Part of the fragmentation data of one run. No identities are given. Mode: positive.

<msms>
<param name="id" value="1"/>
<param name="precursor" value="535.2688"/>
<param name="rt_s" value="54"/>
<moz>507.2693 535.2628</moz>
<i>0.01 1.00</i>
</msms>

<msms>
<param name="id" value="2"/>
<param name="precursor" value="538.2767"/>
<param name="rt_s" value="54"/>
<moz>535.2628 538.2711</moz>
<i>1.00 0.05</i>
</msms>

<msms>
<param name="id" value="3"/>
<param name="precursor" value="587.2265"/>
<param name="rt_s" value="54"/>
<moz>511.2014 527.2109 538.2776 543.2413 587.2194</moz>
<i>0.01 0.01 0.01 0.02 1.00</i>
</msms>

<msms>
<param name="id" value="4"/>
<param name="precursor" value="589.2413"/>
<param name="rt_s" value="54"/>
<moz>545.2509 587.2194 589.2336</moz>
<i>0.01 0.24 1.00</i>
</msms>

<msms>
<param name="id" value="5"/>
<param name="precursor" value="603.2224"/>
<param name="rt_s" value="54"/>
<moz>589.2404</moz>
<i>1.00</i>
</msms>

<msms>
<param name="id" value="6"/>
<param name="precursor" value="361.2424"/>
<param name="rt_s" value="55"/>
<moz>43.0575 57.0723 69.0376 71.0830 83.0475 85.1026 104.9707 107.0528 109.0495 122.9835 133.0475 136.0811 161.0935 164.0715 202.0838 210.1492 303.0989 361.2449</moz>
<i>0.04 0.12 0.04 0.04 0.04 0.04 0.12 0.04 0.04 0.08 0.04 0.04 0.08 0.04 0.04 0.04 0.04 1.00</i>
</msms>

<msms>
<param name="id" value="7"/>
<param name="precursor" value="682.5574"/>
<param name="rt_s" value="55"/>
<moz>83.0526 90.0573 91.0549 95.0878 104.9693 107.0862 122.9804 166.0828 236.2377 264.2654 361.2396 502.4764 520.5181 536.2811 559.2295 579.3494 664.5069 665.4600</moz>
<i>0.29 0.29 0.29 0.29 0.33 0.29 0.29 0.29 1.00 0.67 1.00 0.67 0.67 0.33 0.67 0.33 0.33 0.33</i>
</msms>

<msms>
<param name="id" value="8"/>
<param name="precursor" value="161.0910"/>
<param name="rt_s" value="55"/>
<moz>44.0152 46.0673 53.0440 55.0564 57.0405 59.0489 60.0487 65.0398 71.0534 72.0471 77.0414 83.0513 84.0480 85.0313 92.0499 98.0637 99.0473 120.0481</moz>
<i>0.29 0.29 0.29 1.00 0.33 0.29 0.29 0.67 0.67 0.29 0.29 0.67 0.33 0.33 0.33 0.33 0.33 0.67</i>
</msms>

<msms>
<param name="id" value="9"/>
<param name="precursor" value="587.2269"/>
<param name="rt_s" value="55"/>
<moz>536.2714 543.2350 587.2196</moz>
<i>0.20 0.01 1.00</i>
</msms>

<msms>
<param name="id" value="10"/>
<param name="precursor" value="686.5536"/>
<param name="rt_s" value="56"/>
<moz>149.0477 207.0319 221.0867 236.2441 250.2586 341.0109 342.0211 343.0119 355.0645 356.0767 357.0558 429.0883 430.0815 431.0758 488.4698 506.4912 654.5322 668.5375</moz>
<i>0.08 0.17 0.17 0.25 0.41 0.25 0.17 0.17 0.17 0.17 0.17 0.25 0.25 0.33 0.41 0.47 0.25 1.00</i>
</msms>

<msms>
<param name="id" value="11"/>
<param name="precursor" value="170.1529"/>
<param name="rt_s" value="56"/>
<moz>41.0419 43.0224 55.0606 65.0409 69.0785 71.0877 72.0841 77.0414 81.0389 82.0592 92.0526 93.0597 95.0700 97.0727 123.0848 128.0447 139.0345 155.0549</moz>
<i>0.10 0.10 0.10 0.10 0.10 0.21 0.10 0.21 0.10 1.00 0.21 0.42 0.10 0.21 0.21 0.52 0.52 0.52</i>
</msms>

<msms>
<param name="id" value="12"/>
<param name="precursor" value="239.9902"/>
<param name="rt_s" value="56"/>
<moz>43.0224 45.0382 55.0189 56.0535 59.0543 61.0151 73.0297 76.0774 84.0854 89.0626 92.0539 115.0345 133.0848 180.1031 190.9935 207.0298 222.1075 222.9544</moz>
<i>0.33 0.33 0.29 0.29 0.67 0.29 1.00 0.29 0.29 0.67 0.33 0.33 0.33 0.33 0.33 1.00 0.33 0.33</i>
</msms>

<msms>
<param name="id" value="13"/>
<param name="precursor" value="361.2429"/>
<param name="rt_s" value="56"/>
<moz>41.0401 55.0543 57.0744 67.0566 71.0877 72.0829 74.0999 86.0985 104.9736 122.9804 127.0782 135.0879 187.0869 197.1264 236.0865 325.1699 358.3741 361.2448</moz>
<i>0.06 0.05 0.17 0.05 0.06 0.11 0.05 0.06 0.11 0.11 0.06 0.11 0.06 0.11 0.11 0.06 0.11 1.00</i>
</msms>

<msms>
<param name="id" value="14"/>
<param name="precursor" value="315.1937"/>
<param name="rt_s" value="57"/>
<moz>55.0564 60.0487 67.0612 70.0701 71.0522 86.0867 95.0851 100.1144 138.0619 139.0693 157.0456 161.1042 202.1297 249.9896 253.1210 266.0227 282.0511 300.0630</moz>
<i>0.05 0.05 0.05 0.10 0.05 0.05 0.05 0.10 0.10 0.10 0.10 0.10 0.10 0.10 0.10 0.10 1.00 0.10</i>
</msms>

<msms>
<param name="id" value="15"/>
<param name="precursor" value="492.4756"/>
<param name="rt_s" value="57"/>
<moz>74.0661 185.0569 187.0792 190.0566 202.1037 204.0683 216.0715 224.2446 236.2376 250.0785 254.2580 256.2674 300.0533 307.1096 336.3223 354.2890 474.1927 490.8236</moz>
<i>0.14 0.14 0.16 0.14 0.14 0.14 0.16 0.32 1.00 0.16 0.16 0.16 0.16 0.14 0.16 0.16 0.16 0.16</i>
</msms>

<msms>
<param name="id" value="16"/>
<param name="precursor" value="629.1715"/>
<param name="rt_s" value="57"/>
<moz>536.2647</moz>
<i>1.00</i>
</msms>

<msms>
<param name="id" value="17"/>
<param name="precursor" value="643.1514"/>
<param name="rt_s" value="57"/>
<moz>156.0469 281.1315 282.1361 305.0837 385.1721 386.1491 395.1367 448.1461 500.2769 517.2114 521.2075 548.2148 563.2109 564.2285 565.2337 583.2489 587.2093 603.2056</moz>
<i>0.25 0.25 0.25 0.25 0.25 0.25 0.25 0.25 0.25 0.25 0.25 0.50 1.00 0.50 0.50 0.50 0.75 0.50</i>
</msms>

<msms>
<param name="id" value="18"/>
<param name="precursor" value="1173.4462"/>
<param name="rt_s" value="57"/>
<moz>175.0305 249.2303 253.1568 306.1327 309.1916 335.8277 367.2416 375.0464 385.2080 388.2561 399.9024 423.1677 429.0271 430.1310 567.1898 585.2019 587.2332 643.1566</moz>
<i>0.04 0.04 0.04 0.04 0.04 0.04 0.04 0.04 0.04 0.04 0.04 0.04 0.04 0.04 0.05 0.05 1.00 0.10</i>
</msms>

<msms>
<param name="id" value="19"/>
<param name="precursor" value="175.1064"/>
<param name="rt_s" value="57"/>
<moz>44.0544 104.0715 130.0675 132.0462</moz>
<i>1.00 0.09 0.15 0.16</i>
</msms>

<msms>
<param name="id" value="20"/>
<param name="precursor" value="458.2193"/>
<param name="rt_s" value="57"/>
<moz>74.0589 86.0946 109.0995 127.1100 133.0881 144.0601 145.0958 185.1029 199.1065 206.0546 212.1525 217.1244 261.0657 273.1058 288.0944 312.1467 315.1131 440.2006</moz>
<i>0.33 0.33 0.33 0.67 0.33 0.33 0.33 0.33 0.33 0.33 0.33 0.33 0.33 0.33 0.67 0.33 0.33 1.00</i>
</msms>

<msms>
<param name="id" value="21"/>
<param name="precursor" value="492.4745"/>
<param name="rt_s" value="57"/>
<moz>83.0846 84.0545 86.0998 95.0879 110.1087 118.0931 185.0972 204.0704 224.2385 236.2378 254.2448 256.2631 440.1947 458.0834 474.2237 474.4532 475.1176 490.8146</moz>
<i>0.09 0.09 0.09 0.09 0.09 0.09 0.11 0.11 0.21 1.00 0.43 0.11 0.11 0.11 0.11 0.11 0.11 0.11</i>
</msms>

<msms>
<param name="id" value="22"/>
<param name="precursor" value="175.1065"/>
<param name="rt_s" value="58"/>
<moz>44.0535 104.0743 130.0691 132.0478</moz>
<i>1.00 0.10 0.14 0.11</i>
</msms>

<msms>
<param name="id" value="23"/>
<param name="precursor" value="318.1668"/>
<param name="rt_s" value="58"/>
<moz>57.0723 70.0678 72.0841 74.0625 88.0800 102.0926 117.0722 143.0868 181.1003 187.1101 209.1382 212.2406 215.1019 227.1433 230.2481 256.2609 270.2823 286.3106</moz>
<i>0.14 0.20 0.14 0.20 0.14 0.27 0.14 0.14 0.14 0.14 0.20 0.14 0.14 0.14 1.00 0.98 0.14 0.43</i>
</msms>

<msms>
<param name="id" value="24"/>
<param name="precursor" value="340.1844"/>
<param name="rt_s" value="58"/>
<moz>59.0532 67.0543 69.0727 70.0701 71.0522 93.0734 96.0867 101.0644 107.0514 108.0599 114.0885 119.0909 144.0651 158.0599 209.1666 227.1751 322.2500 337.2484</moz>
<i>0.50 0.50 0.25 0.25 0.25 0.25 0.50 0.25 0.50 0.25 0.25 0.50 0.50 0.50 1.00 0.75 1.00 0.50</i>
</msms>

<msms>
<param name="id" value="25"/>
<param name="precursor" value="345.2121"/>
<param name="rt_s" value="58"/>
<moz>43.0547 72.0829 74.0976 81.0757 91.0576 98.9872 110.0704 114.0930 121.1083 128.0448 129.1077 155.0516 166.0340 171.1206 174.9878 183.1180 216.1357 322.2525</moz>
<i>0.33 1.00 0.33 0.33 0.67 0.67 0.67 0.67 0.33 0.33 0.33 0.33 0.33 0.33 0.33 0.33 0.33 0.67</i>
</msms>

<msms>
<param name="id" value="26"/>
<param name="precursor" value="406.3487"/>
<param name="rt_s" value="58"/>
<moz>84.0455 86.1024 88.0734 116.0784 134.0838 144.0685 155.0848 174.0522 175.1087 211.0895 212.2344 218.1422 223.0637 256.2744 300.2921 344.3120 358.3690 406.3497</moz>
<i>0.03 0.03 0.05 0.03 0.05 0.05 0.03 0.03 0.03 0.03 0.03 0.03 0.03 0.08 0.29 0.16 0.05 1.00</i>
</msms>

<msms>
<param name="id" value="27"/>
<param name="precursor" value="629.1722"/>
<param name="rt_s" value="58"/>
<moz>89.0640 108.0423 124.0393 133.0865 300.2921 344.3042 406.3553 416.2616 468.3329 521.2496 531.2201 535.1853 547.2220 549.2555 550.2637 569.2067 611.2363 629.1713</moz>
<i>0.25 0.21 0.21 0.21 0.50 0.50 1.00 0.25 0.25 0.50 0.25 0.25 0.25 0.75 0.25 0.25 0.25 0.50</i>
</msms>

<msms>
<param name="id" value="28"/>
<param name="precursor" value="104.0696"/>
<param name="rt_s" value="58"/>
<moz>41.0446 43.0482 44.0553 45.0241 46.0692 56.0503 58.0681 69.0738</moz>
<i>0.33 0.29 1.00 0.29 0.29 0.29 1.00 0.33</i>
</msms>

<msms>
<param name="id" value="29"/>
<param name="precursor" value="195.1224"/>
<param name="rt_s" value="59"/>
<moz>43.0233 44.9006 45.0363 68.0533 81.0465 89.0638 94.0601 95.0631 96.0714 105.0355 107.0600 109.0773 113.0162 120.0711 123.0598 127.0322 128.0431 177.1038</moz>
<i>0.09 0.05 0.90 0.05 0.05 0.23 0.05 0.09 0.09 0.09 0.05 1.00 0.05 0.05 0.05 0.29 0.18 0.09</i>
</msms>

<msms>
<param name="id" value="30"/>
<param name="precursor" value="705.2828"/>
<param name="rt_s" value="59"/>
<moz>313.2769 507.2375 531.2388 532.2433 533.2326 534.2585 623.2662 677.2747 687.2659</moz>
<i>0.10 0.10 0.10 0.84 0.06 0.16 0.06 0.06 1.00</i>
</msms>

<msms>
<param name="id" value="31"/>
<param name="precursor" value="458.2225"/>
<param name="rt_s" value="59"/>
<moz>72.0804 163.0757 167.0711 171.1167 173.0837 179.1048 185.1237 186.1116 200.0611 203.1317 206.0422 214.1259 255.1752 269.1926 312.1512 315.1926 336.3299 440.1971</moz>
<i>0.29 0.44 0.15 0.29 0.15 0.15 0.15 0.15 0.15 0.15 0.15 0.15 0.29 0.29 0.29 0.29 0.29 1.00</i>
</msms>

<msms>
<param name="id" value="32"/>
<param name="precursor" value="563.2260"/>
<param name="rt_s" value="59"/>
<moz>137.1289 175.0806 195.1190 213.0805 213.9367 227.1028 255.1191 277.1752 282.1407 340.1807 386.1792 518.3558 521.1976 535.1944 536.2092 545.1983 546.2324 548.1948</moz>
<i>0.33 0.33 0.33 0.33 0.33 0.33 0.33 0.67 0.67 0.67 0.67 0.67 1.00 0.67 0.67 0.67 0.67 0.67</i>
</msms>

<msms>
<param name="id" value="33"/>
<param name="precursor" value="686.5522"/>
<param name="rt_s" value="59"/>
<moz>73.0512 191.1022 207.0398 221.0866 236.2332 250.2495 297.0472 341.0158 342.0052 355.0695 356.0764 357.0662 429.0909 430.0958 431.0814 488.4912 506.4877 668.5298</moz>
<i>0.13 0.13 0.19 0.13 0.19 0.61 0.25 0.13 0.25 0.32 0.19 0.25 0.25 0.19 0.32 0.32 1.00 0.86</i>
</msms>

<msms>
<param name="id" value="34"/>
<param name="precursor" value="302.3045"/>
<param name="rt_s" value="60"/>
<moz>57.0702 60.0486 70.0653 71.0877 72.0804 74.0975 75.0464 86.0997 88.0773 93.0732 102.0953 106.0894 111.0469 129.1043 156.0609 173.1281 284.2998 302.3041</moz>
<i>0.06 0.06 0.06 0.12 0.18 0.06 0.06 0.18 0.18 0.06 0.06 0.18 0.12 0.12 0.12 0.18 0.18 1.00</i>
</msms>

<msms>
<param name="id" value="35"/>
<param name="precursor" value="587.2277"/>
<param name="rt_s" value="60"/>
<moz>511.2013 543.2313 587.2192</moz>
<i>0.01 0.01 1.00</i>
</msms>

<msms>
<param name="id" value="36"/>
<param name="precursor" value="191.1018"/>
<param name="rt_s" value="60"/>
<moz>56.0545 57.0394 74.0648 84.0493 90.0573</moz>
<i>0.29 0.07 1.00 0.05 0.05</i>
</msms>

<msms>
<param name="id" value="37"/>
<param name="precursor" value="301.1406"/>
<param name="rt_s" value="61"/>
<moz>43.0556 67.0554 70.0677 71.0735 74.0987 75.1024 81.0718 83.0640 86.0984 88.1115 91.0642 93.0746 95.0521 100.0736 101.0671 129.0739 170.1585 198.1536</moz>
<i>0.50 1.00 1.00 0.50 1.00 1.00 1.00 0.50 1.00 0.50 0.50 0.50 0.50 0.50 0.50 1.00 1.00 1.00</i>
</msms>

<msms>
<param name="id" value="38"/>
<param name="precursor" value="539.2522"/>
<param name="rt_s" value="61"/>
<moz>73.0428 74.0503 147.0692 148.0781 149.0630 223.0634 281.0536 282.0510 283.0431 284.0535 302.0720 318.2010 329.9664 344.0170 416.0231 417.0326 418.0347 506.0988</moz>
<i>0.20 0.20 0.80 0.40 0.40 0.40 0.40 1.00 1.00 0.60 0.40 0.40 0.40 0.40 0.40 0.60 0.60 0.60</i>
</msms>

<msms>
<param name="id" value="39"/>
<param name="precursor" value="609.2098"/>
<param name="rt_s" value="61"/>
<moz>86.0971 175.1140 191.0963 239.9845 247.1492 283.0596 343.1444 418.0376 436.2023 505.1824 506.0735 531.2421 533.1288 537.2119 539.2592 549.2515 553.2668 567.2430</moz>
<i>0.50 0.25 0.25 0.25 0.25 0.50 0.25 0.25 0.25 0.25 0.25 0.25 0.25 0.25 0.75 1.00 0.50 0.75</i>
</msms>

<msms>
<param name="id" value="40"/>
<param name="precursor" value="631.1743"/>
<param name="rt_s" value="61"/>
<moz>74.0636 191.1002 275.2531 305.1597 366.1946 371.2053 373.1328 387.2210 505.2582 521.2040 533.1742 536.2091 549.2515 550.2136 551.2457 552.2393 609.2603 631.1741</moz>
<i>0.25 0.50 0.25 0.25 0.50 0.25 0.25 0.25 0.25 0.25 0.25 0.25 1.00 0.25 0.50 0.25 1.00 0.75</i>
</msms>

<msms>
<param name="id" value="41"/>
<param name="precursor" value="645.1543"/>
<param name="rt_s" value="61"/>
<moz>89.0599 215.1408 265.1569 278.1095 282.1289 381.1477 405.1858 459.2715 460.2568 503.2072 563.2273 565.2368 566.2462 588.2140 589.2402 602.1979 603.2122 642.2407</moz>
<i>0.25 0.25 0.25 0.50 0.25 0.25 0.25 0.25 0.25 0.25 1.00 0.75 0.50 0.75 0.50 0.50 0.50 0.50</i>
</msms>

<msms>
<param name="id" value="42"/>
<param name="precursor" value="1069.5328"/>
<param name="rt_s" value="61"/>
<moz>99.0807 211.0913 241.1244 291.2174 313.2645 331.1800 353.1312 359.2310 387.2514 398.1702 418.9288 533.2456 534.2552 535.2756 536.2677 548.2343 703.2652 721.2590</moz>
<i>0.21 0.21 0.21 0.21 0.21 0.21 0.21 0.21 0.21 0.21 0.21 0.21 0.25 1.00 0.21 0.25 0.50 0.50</i>
</msms>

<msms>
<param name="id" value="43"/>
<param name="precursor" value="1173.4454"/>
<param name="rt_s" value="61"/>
<moz>587.2226 1173.4539</moz>
<i>1.00 0.04</i>
</msms>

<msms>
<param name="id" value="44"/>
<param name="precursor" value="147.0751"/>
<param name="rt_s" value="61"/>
<moz>41.0464 44.0180 45.0166 46.0206 51.0268 55.0574 56.0524 57.0765 60.0476 65.0409 70.0360 91.0549 92.0566 100.0863 102.0315 119.0693 129.0564 130.0417</moz>
<i>0.29 0.33 0.29 0.29 0.29 0.29 0.29 0.29 0.33 0.33 0.67 0.33 0.67 0.33 0.33 1.00 1.00 1.00</i>
</msms>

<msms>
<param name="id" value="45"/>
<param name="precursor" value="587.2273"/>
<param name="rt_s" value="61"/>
<moz>511.2015 543.2283 587.2194</moz>
<i>0.01 0.01 1.00</i>
</msms>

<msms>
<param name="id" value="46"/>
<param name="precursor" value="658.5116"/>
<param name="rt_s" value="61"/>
<moz>587.2263</moz>
<i>1.00</i>
</msms>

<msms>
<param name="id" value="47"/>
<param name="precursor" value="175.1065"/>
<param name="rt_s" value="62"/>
<moz>44.0525 104.0714 130.0657 132.0461</moz>
<i>1.00 0.07 0.05 0.05</i>
</msms>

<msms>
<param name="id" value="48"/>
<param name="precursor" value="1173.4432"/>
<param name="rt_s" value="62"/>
<moz>587.2228</moz>
<i>1.00</i>
</msms>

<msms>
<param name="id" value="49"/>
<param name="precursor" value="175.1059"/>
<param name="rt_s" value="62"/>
<moz>44.0526 104.0730</moz>
<i>1.00 0.06</i>
</msms>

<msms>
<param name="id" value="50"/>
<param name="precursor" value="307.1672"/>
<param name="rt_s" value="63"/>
<moz>43.0188 57.0374 67.0601 79.0564 81.0719 88.0774 91.0590 95.0537 100.0780 105.0544 107.0849 109.1010 111.0471 113.0642 135.0962 145.0756 163.1173 262.1477</moz>
<i>0.50 0.50 0.50 1.00 0.50 1.00 1.00 0.50 0.50 0.50 0.50 0.50 0.50 1.00 0.50 1.00 1.00 1.00</i>
</msms>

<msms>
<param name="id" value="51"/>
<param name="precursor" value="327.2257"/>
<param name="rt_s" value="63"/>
<moz>98.9872 153.0737 157.0458 309.0907</moz>
<i>1.00 0.05 0.05 0.05</i>
</msms>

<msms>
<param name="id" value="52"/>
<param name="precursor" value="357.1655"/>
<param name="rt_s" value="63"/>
<moz>72.0830 87.0439 96.0688 98.9872 107.0456 109.0658 115.0422 124.0441 127.0356 129.0470 135.1174 152.0358 157.0493 159.0846 211.1509 233.1380 261.1385 357.1625</moz>
<i>0.10 0.10 0.10 0.20 0.10 0.10 0.10 0.10 0.10 0.10 0.10 0.10 0.10 0.10 0.20 0.30 0.20 1.00</i>
</msms>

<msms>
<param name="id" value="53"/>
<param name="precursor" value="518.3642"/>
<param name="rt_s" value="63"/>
<moz>95.0852 133.0801 175.0865 189.1494 233.1358 240.0764 243.1343 274.2800 275.2723 313.2676 357.1625 373.8450 388.1293 415.3506 438.1570 500.1927 500.3058 518.3568</moz>
<i>0.08 0.08 0.08 0.08 0.08 0.08 0.08 0.08 0.07 0.08 0.08 0.08 0.08 0.08 0.08 0.17 0.08 1.00</i>
</msms>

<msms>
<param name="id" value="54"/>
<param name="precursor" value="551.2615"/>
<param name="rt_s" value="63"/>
<moz>175.1088 523.2538 533.2433 549.5522 551.2599</moz>
<i>0.01 0.01 0.02 0.01 1.00</i>
</msms>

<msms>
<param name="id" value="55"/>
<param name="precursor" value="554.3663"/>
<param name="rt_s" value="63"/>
<moz>523.2570 533.2531 551.2599</moz>
<i>0.04 0.04 1.00</i>
</msms>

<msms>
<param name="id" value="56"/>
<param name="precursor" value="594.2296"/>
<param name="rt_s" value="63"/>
<moz>85.0690 147.0814 171.0601 274.2776 356.0559 462.2254 467.2785 504.2299 506.1661 534.2595 535.2636 536.2329 541.2297 551.2104 552.2370 554.3657 576.2997 577.2042</moz>
<i>0.29 0.33 0.33 0.29 0.33 0.33 0.33 0.33 0.33 0.33 0.33 0.67 0.33 0.33 0.33 1.00 0.33 0.33</i>
</msms>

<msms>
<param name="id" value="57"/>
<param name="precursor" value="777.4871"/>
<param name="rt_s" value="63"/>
<moz>45.0345 118.0917 177.1154 184.0759 191.0986 196.0942 262.1523 275.2816 282.1341 305.9733 316.1219 330.1764 337.0318 383.1593 518.3376 527.1989 594.2733 717.2316</moz>
<i>0.43 0.50 0.43 0.43 0.50 0.43 0.43 0.43 0.43 0.43 0.43 0.43 0.43 0.43 0.43 0.43 1.00 0.50</i>
</msms>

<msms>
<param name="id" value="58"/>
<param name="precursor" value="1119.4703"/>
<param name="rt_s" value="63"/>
<moz>364.0847 397.3134 401.3571 426.9926 450.5417 518.3408 526.2281 531.4990 532.2314 532.8637 533.0227 533.2498 533.4640 533.7367 534.7403 587.2271 589.2277 777.4948</moz>
<i>0.05 0.05 0.05 0.05 0.05 0.05 0.05 0.05 0.16 0.05 0.05 1.00 0.05 0.05 0.05 0.21 0.05 0.21</i>
</msms>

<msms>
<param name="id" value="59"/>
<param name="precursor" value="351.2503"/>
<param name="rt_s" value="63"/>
<moz>56.0525 67.0567 69.0704 71.0902 73.0658 74.0625 79.0589 81.0745 83.0642 89.0627 93.0721 97.0119 101.0560 115.0196 119.0848 121.0712 146.0607 319.2251</moz>
<i>0.67 1.00 0.33 0.67 0.67 0.33 0.67 0.67 0.33 0.67 0.33 0.33 0.33 0.33 0.33 0.33 0.67 1.00</i>
</msms>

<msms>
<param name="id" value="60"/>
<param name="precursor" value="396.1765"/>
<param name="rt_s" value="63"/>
<moz>43.0206 73.0634 89.0627 101.0560 120.0667 123.1162 130.0467 131.0824 133.0882 136.0764 159.0615 160.0769 163.1119 168.1156 169.0717 170.0965 177.1266 343.2596</moz>
<i>0.18 0.18 0.18 0.18 0.53 0.18 0.18 0.18 0.18 1.00 0.18 0.18 0.18 0.18 0.18 0.36 0.36 0.36</i>
</msms>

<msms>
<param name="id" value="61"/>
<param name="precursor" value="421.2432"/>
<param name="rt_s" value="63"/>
<moz>84.0507 86.0920 104.0557 112.1203 120.0867 133.0833 149.0238 161.0973 180.1071 185.0839 191.1045 196.1493 197.1365 201.0406 214.1653 230.1288 275.2909 325.2413</moz>
<i>0.50 0.50 0.50 0.50 0.50 0.50 0.50 1.00 0.50 0.50 0.50 1.00 0.50 0.50 0.50 0.50 0.50 0.50</i>
</msms>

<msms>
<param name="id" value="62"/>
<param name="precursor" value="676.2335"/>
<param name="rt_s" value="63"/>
<moz>104.0730 116.0709 233.1702 515.2261 542.1782 557.2247 559.2268 586.1890 587.2305 589.2072 591.2181 603.2271 604.2285 616.2148 619.2044 631.2388 648.1671 676.2377</moz>
<i>0.33 0.29 0.33 0.33 0.33 0.33 1.00 0.67 1.00 0.33 0.33 0.67 0.33 0.33 0.33 0.33 0.33 1.00</i>
</msms>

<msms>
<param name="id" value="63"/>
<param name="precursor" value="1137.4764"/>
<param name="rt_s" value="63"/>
<moz>106.0896 230.1885 239.1171 258.2015 263.2387 274.2683 332.2223 347.0922 357.1758 376.1335 379.9477 403.2117 505.2023 533.2563 551.2567 587.2169 589.2413 676.2048</moz>
<i>0.21 0.21 0.21 0.21 0.21 0.25 0.21 0.21 0.21 0.21 0.21 0.21 0.21 0.25 1.00 0.75 0.25 0.25</i>
</msms>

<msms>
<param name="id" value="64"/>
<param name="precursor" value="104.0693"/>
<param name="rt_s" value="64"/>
<moz>41.0411 43.0234 43.9258 44.0545 44.9299 45.0383 56.0536 57.8928 58.0714 69.0330 71.0760</moz>
<i>0.25 0.21 0.21 1.00 0.21 0.21 0.50 0.21 0.50 0.21 0.25</i>
</msms>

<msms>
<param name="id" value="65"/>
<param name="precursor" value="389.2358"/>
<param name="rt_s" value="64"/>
<moz>72.0830 83.0540 86.0973 87.1016 88.0801 101.0687 102.0912 104.0744 173.1303 183.1238 186.1331 189.1243 191.1006 198.1520 201.1203 256.2656 300.2875 318.2968</moz>
<i>0.52 0.04 0.17 0.08 0.04 0.04 0.08 0.04 0.17 0.08 0.13 0.08 0.08 0.13 0.13 1.00 0.08 0.56</i>
</msms>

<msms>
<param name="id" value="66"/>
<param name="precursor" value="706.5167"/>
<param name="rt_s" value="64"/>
<moz>191.0987 213.0809 228.1102 271.1240 274.2707 313.2651 420.2998 430.2423 460.2276 461.2230 489.2627 508.2359 532.2541 533.2369 534.2466 535.2637 688.2733 706.5236</moz>
<i>0.08 0.08 0.08 0.08 0.08 0.16 0.16 0.08 0.16 0.08 0.08 0.16 0.16 0.68 0.16 0.08 0.45 1.00</i>
</msms>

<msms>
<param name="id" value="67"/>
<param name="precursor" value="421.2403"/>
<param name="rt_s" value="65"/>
<moz>84.0469 86.0999 89.0587 100.1159 107.0849 111.0412 120.0852 141.0702 157.1427 180.1014 185.1317 196.1454 197.1346 203.1422 214.1551 224.1502 227.1752 230.1331</moz>
<i>0.14 1.00 0.07 0.07 0.07 0.07 0.07 0.07 0.21 0.21 0.14 0.14 0.14 0.21 0.14 0.14 0.14 0.14</i>
</msms>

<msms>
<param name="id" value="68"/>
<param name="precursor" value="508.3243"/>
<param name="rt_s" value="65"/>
<moz>104.0773 110.0985 161.0955 214.1530 221.0807 306.1528 336.2403 421.1818 446.3132 464.3276 490.3045 506.7512 508.3183</moz>
<i>0.01 0.02 0.01 0.01 0.01 0.01 0.01 0.01 0.02 0.08 0.02 0.01 1.00</i>
</msms>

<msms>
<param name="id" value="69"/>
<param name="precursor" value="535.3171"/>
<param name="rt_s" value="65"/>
<moz>507.2670</moz>
<i>1.00</i>
</msms>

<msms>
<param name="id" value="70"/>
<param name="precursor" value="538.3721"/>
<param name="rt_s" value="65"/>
<moz>535.2604</moz>
<i>1.00</i>
</msms>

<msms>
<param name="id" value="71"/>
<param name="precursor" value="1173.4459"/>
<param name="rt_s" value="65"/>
<moz>587.2238</moz>
<i>1.00</i>
</msms>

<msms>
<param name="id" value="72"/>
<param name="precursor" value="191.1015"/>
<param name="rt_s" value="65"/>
<moz>56.0525 57.0363 74.0637 84.0468</moz>
<i>0.31 0.08 1.00 0.06</i>
</msms>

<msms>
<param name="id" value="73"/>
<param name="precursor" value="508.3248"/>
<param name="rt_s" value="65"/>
<moz>86.0972 110.0984 464.3303 508.3211</moz>
<i>0.01 0.02 0.09 1.00</i>
</msms>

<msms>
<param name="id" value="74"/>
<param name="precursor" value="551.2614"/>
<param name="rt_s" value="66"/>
<moz>523.2567 533.2333 538.2683 551.2563</moz>
<i>0.01 0.02 0.01 1.00</i>
</msms>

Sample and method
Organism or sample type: Haliotis discus hannai
Instrument: ABI Sciex 5600 TripleTOF
Treatment: 31 °C acute heat for 3 hours
Method: positive ion mode, HILIC
Acclimation: 30 °C for 62 days
Material: hepatopancreas
Sample: heat exposure: group H exposure to 31°C for 3hours; chromatography: HILIC; Acquity UPLC BEH Amide (100 x 2.1mm, 1.7µm)
Study: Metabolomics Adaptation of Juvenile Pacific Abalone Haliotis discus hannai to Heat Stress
